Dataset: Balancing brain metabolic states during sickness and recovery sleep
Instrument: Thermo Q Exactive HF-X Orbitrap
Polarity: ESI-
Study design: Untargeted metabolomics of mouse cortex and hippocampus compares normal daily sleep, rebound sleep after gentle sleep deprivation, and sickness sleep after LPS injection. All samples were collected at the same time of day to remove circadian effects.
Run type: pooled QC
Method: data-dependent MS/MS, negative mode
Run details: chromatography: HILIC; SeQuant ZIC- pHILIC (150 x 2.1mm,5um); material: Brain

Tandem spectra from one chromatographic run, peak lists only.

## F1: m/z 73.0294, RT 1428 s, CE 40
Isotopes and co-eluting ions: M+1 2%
m=71.0135;h=9, m=73.0294;h=999

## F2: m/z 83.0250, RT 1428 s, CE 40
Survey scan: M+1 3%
m=55.0187;h=89, m=83.0250;h=999

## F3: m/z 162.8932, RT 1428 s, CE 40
m=61.9882;h=55, m=73.0114;h=15, m=78.9591;h=20, m=89.0427;h=43, m=91.1008;h=10, m=102.8698;h=12, m=116.9207;h=337, m=119.0511;h=14, m=135.0448;h=17, m=145.8908;h=62, m=147.0309;h=20, m=148.0531;h=14, m=162.8934;h=999

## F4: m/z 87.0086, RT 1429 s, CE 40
m=78.9590;h=999, m=87.0085;h=665

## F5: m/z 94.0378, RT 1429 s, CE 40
m=66.0348;h=80, m=75.9900;h=29, m=76.9699;h=606, m=94.0377;h=999

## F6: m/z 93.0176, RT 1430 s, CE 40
m=65.0395;h=345, m=73.0114;h=589, m=74.9906;h=999, m=76.9875;h=666

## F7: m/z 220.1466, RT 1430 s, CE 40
m=55.0360;h=14, m=116.9284;h=29, m=134.0692;h=18, m=139.1048;h=11, m=148.0521;h=74, m=202.8506;h=21, m=205.1233;h=285, m=220.1469;h=999

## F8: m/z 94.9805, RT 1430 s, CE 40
m=77.9695;h=999, m=78.9590;h=198

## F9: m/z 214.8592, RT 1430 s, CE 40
m=114.9340;h=359, m=116.9284;h=402, m=197.8357;h=40, m=197.8564;h=999, m=214.8591;h=661

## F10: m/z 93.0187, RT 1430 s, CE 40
m=65.0395;h=341, m=73.0114;h=537, m=74.9907;h=999, m=76.9875;h=633

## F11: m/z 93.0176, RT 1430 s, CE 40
m=65.0395;h=347, m=73.0115;h=592, m=74.9907;h=999, m=76.9875;h=683

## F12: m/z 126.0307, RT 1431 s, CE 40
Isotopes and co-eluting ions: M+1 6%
m=55.0297;h=216, m=126.0310;h=999

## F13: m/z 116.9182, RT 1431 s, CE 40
m=99.9257;h=999

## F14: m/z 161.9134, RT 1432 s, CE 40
m=115.9206;h=999, m=161.9137;h=167

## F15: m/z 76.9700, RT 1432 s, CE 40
m=59.9671;h=21, m=59.9851;h=81, m=76.9700;h=999

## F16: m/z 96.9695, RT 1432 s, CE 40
m=78.9590;h=999, m=96.9693;h=178

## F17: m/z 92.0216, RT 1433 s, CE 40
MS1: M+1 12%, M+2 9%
m=59.9670;h=53, m=60.9666;h=63, m=65.0145;h=167, m=74.9907;h=301, m=75.9621;h=38, m=75.9901;h=999, m=75.9942;h=157, m=92.0211;h=156

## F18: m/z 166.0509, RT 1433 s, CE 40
m=68.9957;h=54, m=79.9573;h=558, m=80.9651;h=39, m=166.0541;h=999

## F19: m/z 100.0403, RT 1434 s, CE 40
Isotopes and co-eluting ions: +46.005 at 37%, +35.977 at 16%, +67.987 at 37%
m=58.0296;h=999, m=88.9453;h=119, m=100.0402;h=154

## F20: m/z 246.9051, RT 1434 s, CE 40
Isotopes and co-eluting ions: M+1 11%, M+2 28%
m=69.0765;h=38, m=156.1402;h=42, m=189.9161;h=37, m=246.9053;h=999

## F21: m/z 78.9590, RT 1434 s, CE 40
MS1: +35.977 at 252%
m=67.9405;h=6, m=78.9590;h=999

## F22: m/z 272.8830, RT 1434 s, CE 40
m=61.9882;h=256, m=99.9259;h=40, m=116.9284;h=999, m=230.7482;h=39, m=272.8830;h=245

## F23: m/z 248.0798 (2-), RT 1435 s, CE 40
m=71.4860;h=30, m=71.7570;h=33, m=85.4624;h=31, m=91.5094;h=31, m=128.8542;h=30, m=171.3407;h=35, m=176.9946;h=68, m=184.0014;h=728, m=184.5042;h=87, m=233.1858;h=42, m=248.0800;h=999, m=347.8501;h=32, m=404.1686;h=38, m=448.7722;h=34

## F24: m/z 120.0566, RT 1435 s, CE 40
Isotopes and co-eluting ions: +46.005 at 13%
m=53.0224;h=66, m=93.0346;h=999, m=120.0567;h=363

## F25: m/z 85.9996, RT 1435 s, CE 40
m=85.9996;h=999, m=86.0246;h=53, m=86.0329;h=36, m=86.0609;h=40

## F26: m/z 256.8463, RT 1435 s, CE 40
m=99.9258;h=34, m=116.9285;h=999

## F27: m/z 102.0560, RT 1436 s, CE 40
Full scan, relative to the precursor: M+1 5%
m=61.9882;h=129, m=73.0294;h=379, m=84.0401;h=61, m=102.0557;h=999

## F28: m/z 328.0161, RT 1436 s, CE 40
m=116.9284;h=999, m=185.0951;h=36, m=230.1738;h=82, m=269.2598;h=35, m=304.2601;h=42

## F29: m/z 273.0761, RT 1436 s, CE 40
m=61.9882;h=377, m=99.9252;h=34, m=116.9284;h=999

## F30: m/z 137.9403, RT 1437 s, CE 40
m=108.0215;h=999, m=111.9374;h=201, m=137.9408;h=95

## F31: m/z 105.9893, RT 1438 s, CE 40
m=59.9963;h=981, m=64.0192;h=200, m=65.0144;h=254, m=78.9589;h=999, m=90.0331;h=45, m=91.9677;h=40, m=105.9894;h=98

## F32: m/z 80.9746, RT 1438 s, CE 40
m=62.9639;h=69, m=78.9590;h=986, m=80.9746;h=999

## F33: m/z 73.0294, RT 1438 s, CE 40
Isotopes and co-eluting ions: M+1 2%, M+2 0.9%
m=72.9929;h=8, m=73.0294;h=999

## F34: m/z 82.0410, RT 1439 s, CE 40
m=62.8744;h=254, m=76.3782;h=263, m=82.0408;h=999

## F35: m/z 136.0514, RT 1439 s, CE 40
m=109.9419;h=999

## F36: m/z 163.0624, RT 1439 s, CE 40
m=60.0427;h=38, m=61.9881;h=156, m=73.0115;h=44, m=89.0425;h=149, m=115.9203;h=47, m=116.9207;h=999, m=117.9185;h=87, m=119.0499;h=69, m=121.0518;h=69, m=122.0718;h=41, m=135.0815;h=46, m=145.8907;h=197, m=147.0307;h=80, m=163.0615;h=503

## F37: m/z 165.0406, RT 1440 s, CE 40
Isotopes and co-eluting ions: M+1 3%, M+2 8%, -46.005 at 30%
m=74.9906;h=83, m=79.9572;h=323, m=91.0217;h=40, m=93.0010;h=39, m=121.0293;h=204, m=149.0093;h=999, m=165.0409;h=209

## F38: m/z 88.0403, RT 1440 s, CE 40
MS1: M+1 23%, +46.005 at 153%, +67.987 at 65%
m=71.3609;h=133, m=73.5685;h=110, m=88.0404;h=999

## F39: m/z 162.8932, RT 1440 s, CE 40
m=61.9882;h=54, m=66.8961;h=10, m=73.0113;h=13, m=76.9979;h=12, m=78.9588;h=15, m=89.0427;h=39, m=116.9207;h=322, m=119.0499;h=18, m=121.0519;h=28, m=135.0453;h=18, m=145.8908;h=69, m=147.0305;h=26, m=148.0528;h=15, m=162.8934;h=999

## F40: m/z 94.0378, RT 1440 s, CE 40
m=66.0347;h=80, m=75.9900;h=19, m=76.9699;h=564, m=94.0377;h=999

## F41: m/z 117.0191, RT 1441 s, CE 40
m=99.9257;h=999

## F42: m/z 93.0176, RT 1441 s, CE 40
m=65.0395;h=307, m=73.0115;h=663, m=74.9906;h=999, m=76.9875;h=587

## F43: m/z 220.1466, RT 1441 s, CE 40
m=53.0429;h=12, m=55.0390;h=12, m=55.0443;h=13, m=55.0468;h=15, m=116.9282;h=19, m=117.9286;h=11, m=148.0529;h=57, m=202.8514;h=17, m=205.1233;h=250, m=220.1466;h=999

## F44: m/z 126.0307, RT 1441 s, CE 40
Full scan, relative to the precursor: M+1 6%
m=53.1301;h=123, m=55.0300;h=196, m=58.8798;h=105, m=65.4763;h=121, m=71.3612;h=129, m=126.0307;h=999

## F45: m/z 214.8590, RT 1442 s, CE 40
m=92.0034;h=34, m=97.9306;h=42, m=101.0611;h=36, m=114.9339;h=391, m=116.9286;h=367, m=197.8565;h=999, m=214.8591;h=742

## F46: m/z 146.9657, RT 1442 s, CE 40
m=53.1116;h=90, m=61.9881;h=999, m=82.6708;h=91, m=89.1270;h=91, m=100.6775;h=81, m=131.4725;h=79

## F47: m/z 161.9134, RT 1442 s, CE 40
m=115.9205;h=999, m=161.9135;h=165

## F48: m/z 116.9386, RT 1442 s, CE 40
m=99.9257;h=999

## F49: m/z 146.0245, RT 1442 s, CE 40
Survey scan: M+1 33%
m=51.4400;h=29, m=57.6539;h=32, m=61.9879;h=138, m=65.0482;h=38, m=80.8373;h=28, m=146.0245;h=999

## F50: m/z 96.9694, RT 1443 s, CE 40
m=78.9590;h=999, m=96.9692;h=171

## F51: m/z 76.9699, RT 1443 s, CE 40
m=59.9670;h=25, m=59.9850;h=29, m=61.9640;h=12, m=76.9699;h=999

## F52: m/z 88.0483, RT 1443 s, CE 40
m=54.9353;h=114, m=61.0204;h=130, m=88.0481;h=999

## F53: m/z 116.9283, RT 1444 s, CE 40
m=100.9257;h=999

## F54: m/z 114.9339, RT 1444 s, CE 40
m=71.0136;h=23, m=71.0501;h=81, m=93.9579;h=15, m=97.9312;h=228, m=114.9340;h=999

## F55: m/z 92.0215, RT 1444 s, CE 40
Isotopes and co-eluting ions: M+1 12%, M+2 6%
m=59.9670;h=33, m=60.9666;h=59, m=65.0142;h=188, m=74.9907;h=256, m=75.9901;h=999, m=75.9941;h=145, m=76.0844;h=31, m=92.0207;h=102, m=92.0255;h=168

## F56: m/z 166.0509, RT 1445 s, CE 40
m=68.9956;h=50, m=79.9572;h=518, m=80.9651;h=36, m=166.0540;h=999

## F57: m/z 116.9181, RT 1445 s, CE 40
m=99.9256;h=999

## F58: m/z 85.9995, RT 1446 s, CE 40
m=85.9995;h=999, m=86.0247;h=95, m=86.0326;h=46, m=86.0611;h=43

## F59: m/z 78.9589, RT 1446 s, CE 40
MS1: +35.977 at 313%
m=57.9493;h=5, m=63.9518;h=5, m=78.9590;h=999

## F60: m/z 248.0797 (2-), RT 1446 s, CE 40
m=79.9573;h=76, m=95.3847;h=33, m=107.1878;h=33, m=120.4319;h=42, m=176.9934;h=51, m=184.0015;h=694, m=184.5047;h=115, m=230.1870;h=85, m=248.0797;h=999, m=303.3199;h=34, m=304.2931;h=35, m=400.6891;h=40, m=437.5310;h=37

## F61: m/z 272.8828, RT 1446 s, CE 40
m=61.9882;h=237, m=99.9256;h=30, m=116.9284;h=999, m=272.8828;h=233

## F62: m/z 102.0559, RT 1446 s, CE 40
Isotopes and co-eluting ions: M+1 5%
m=61.9881;h=230, m=73.0294;h=367, m=100.0400;h=67, m=102.0559;h=999

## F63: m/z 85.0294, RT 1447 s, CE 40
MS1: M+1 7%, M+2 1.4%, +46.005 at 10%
m=57.0344;h=37, m=85.0294;h=999

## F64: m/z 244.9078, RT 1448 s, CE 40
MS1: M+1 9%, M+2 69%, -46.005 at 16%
m=61.9883;h=59, m=175.9767;h=35, m=198.9043;h=99, m=244.9081;h=999

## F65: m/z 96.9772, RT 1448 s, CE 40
m=78.9590;h=999, m=96.9771;h=58

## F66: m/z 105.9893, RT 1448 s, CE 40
m=59.9963;h=999, m=64.0191;h=318, m=65.0144;h=294, m=78.9589;h=819, m=91.1194;h=34, m=105.9896;h=117

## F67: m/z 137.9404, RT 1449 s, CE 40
m=108.0215;h=999, m=111.9373;h=215, m=137.9405;h=119

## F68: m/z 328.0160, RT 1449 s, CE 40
m=64.4323;h=31, m=76.2110;h=31, m=90.6222;h=33, m=99.9258;h=43, m=116.9284;h=999, m=127.2431;h=35, m=195.4552;h=32, m=195.4787;h=38, m=311.6339;h=31

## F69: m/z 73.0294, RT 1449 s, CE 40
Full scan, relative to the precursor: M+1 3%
m=71.0136;h=7, m=73.0294;h=999

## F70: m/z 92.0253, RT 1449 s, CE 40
m=59.9673;h=51, m=60.9667;h=49, m=65.0143;h=111, m=70.0749;h=30, m=74.9906;h=260, m=75.9901;h=999, m=75.9941;h=155, m=92.0265;h=57

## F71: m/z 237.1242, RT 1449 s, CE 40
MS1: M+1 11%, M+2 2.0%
m=77.0666;h=183, m=111.8770;h=267, m=116.9284;h=999, m=159.8936;h=233, m=185.9924;h=203, m=194.1384;h=302, m=194.9062;h=622, m=211.1486;h=235

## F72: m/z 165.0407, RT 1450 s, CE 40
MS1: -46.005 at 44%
m=74.9907;h=82, m=79.9573;h=359, m=80.9650;h=31, m=91.0219;h=56, m=93.0011;h=34, m=121.0295;h=196, m=149.0094;h=999, m=165.0410;h=223

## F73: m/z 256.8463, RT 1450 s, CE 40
m=99.9255;h=41, m=116.9284;h=999, m=156.8955;h=33

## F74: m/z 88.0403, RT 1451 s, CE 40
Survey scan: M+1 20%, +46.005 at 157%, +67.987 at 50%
m=69.0610;h=114, m=75.9808;h=114, m=88.0402;h=999

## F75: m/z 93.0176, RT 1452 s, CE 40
m=65.0395;h=412, m=73.0115;h=679, m=74.9907;h=999, m=76.9875;h=783

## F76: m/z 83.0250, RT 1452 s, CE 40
m=53.8544;h=36, m=69.5091;h=38, m=83.0250;h=999

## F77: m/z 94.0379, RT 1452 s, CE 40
m=66.0348;h=109, m=75.9902;h=26, m=76.9700;h=725, m=94.0378;h=999

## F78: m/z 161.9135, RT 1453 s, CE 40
m=115.9206;h=999, m=161.9137;h=160

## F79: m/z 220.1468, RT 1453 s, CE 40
m=55.0442;h=19, m=55.0470;h=18, m=83.0642;h=9, m=116.9286;h=20, m=134.0693;h=12, m=148.0531;h=72, m=204.1474;h=12, m=205.1232;h=272, m=220.1471;h=999

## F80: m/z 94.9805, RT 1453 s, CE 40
m=77.9695;h=999, m=78.9590;h=196

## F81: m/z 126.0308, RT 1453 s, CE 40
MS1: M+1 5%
m=125.9005;h=139, m=125.9287;h=270, m=126.0310;h=999, m=126.0554;h=376, m=126.0915;h=160

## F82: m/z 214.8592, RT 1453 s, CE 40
m=114.9339;h=340, m=116.9283;h=340, m=192.8917;h=32, m=197.8565;h=999, m=214.8594;h=595

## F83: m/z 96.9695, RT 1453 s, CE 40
m=78.9590;h=999, m=78.9665;h=136, m=96.9696;h=188

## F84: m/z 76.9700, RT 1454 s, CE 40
m=55.9519;h=6, m=59.9671;h=15, m=59.9851;h=57, m=61.9640;h=9, m=76.9700;h=999

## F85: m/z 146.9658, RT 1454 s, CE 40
m=61.7491;h=77, m=61.7949;h=88, m=61.9882;h=999, m=68.2327;h=101, m=75.7292;h=94, m=76.6951;h=97

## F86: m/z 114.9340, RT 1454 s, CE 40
m=71.0502;h=96, m=97.9312;h=223, m=114.9340;h=999

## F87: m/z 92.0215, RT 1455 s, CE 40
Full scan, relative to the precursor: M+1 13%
m=59.9671;h=46, m=60.9667;h=71, m=65.0144;h=95, m=74.9863;h=41, m=74.9907;h=266, m=75.9901;h=999, m=75.9943;h=165, m=92.0214;h=133

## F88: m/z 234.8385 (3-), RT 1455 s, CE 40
m=177.0915;h=31, m=178.1001;h=35, m=190.8487;h=742, m=208.8596;h=176, m=216.8625;h=31, m=220.1467;h=999, m=505.3188;h=30

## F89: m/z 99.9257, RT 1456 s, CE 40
m=51.3358;h=33, m=56.3219;h=29, m=58.0296;h=265, m=68.1210;h=36, m=99.9257;h=999

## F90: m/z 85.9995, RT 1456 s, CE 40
m=65.9708;h=21, m=85.9995;h=999

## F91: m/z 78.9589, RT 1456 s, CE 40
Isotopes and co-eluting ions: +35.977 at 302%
m=78.9187;h=58, m=78.9590;h=999, m=79.0302;h=11
